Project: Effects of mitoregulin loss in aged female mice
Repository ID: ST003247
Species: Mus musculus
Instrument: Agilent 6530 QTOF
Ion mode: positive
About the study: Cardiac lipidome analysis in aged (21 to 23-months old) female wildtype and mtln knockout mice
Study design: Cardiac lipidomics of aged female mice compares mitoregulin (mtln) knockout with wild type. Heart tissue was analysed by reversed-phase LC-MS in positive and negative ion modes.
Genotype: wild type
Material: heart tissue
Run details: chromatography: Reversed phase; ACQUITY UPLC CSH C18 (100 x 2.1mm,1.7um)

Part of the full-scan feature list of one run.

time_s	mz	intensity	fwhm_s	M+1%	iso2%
57	540.265	2.5e3	11	-	-
57	448.286	2.4e3	9	-	-
57	419.275	2.4e3	8	-	-
57	508.996	2.3e3	16	-	-
57	476.333	2.3e3	6	-	-
57	171.148	1.4e4	9	-	-
57	471.188	9.9e3	11	30	-
57	469.330	8.6e3	17	-	-
57	374.221	5.0e3	4	-	-
57	597.408	3.9e3	9	-	-
57	400.265	3.7e3	12	-	-
57	881.553	3.2e3	9	-	-
57	484.826	2.8e3	21	-	-
57	313.226	2.5e3	7	-	-
57	294.130	2.5e3	4	-	-
57	841.558	2.2e3	9	-	-
57	469.814	2.1e3	11	-	-
58	321.223	2.0e4	10	40	-
58	625.442	9.6e3	9	46	-
58	517.356	7.5e3	14	62	-
58	515.347	7.4e3	6	-	-
58	299.208	5.5e3	14	-	-
58	214.179	4.7e3	11	-	-
58	329.207	4.6e3	22	-	-
58	458.294	4.3e3	11	-	-
58	539.888	4.0e3	14	-	-
58	404.600	4.0e3	19	-	-
58	470.327	3.5e3	18	-	-
58	592.841	3.2e3	14	-	-
58	299.704	2.8e3	8	-	-
58	124.084	2.6e3	10	-	-
58	685.462	2.4e3	4	-	-
58	236.163	2.3e3	6	-	-
59	508.328	4.7e3	19	-	-
59	895.421	4.3e3	6	-	-
59	589.383	2.3e3	4	-	-
59	495.338	2.1e3	5	-	-
60	857.465	2.9e4	9	47	14
60	429.237	2.3e4	11	43	-
60	520.818	2.1e4	11	62	-
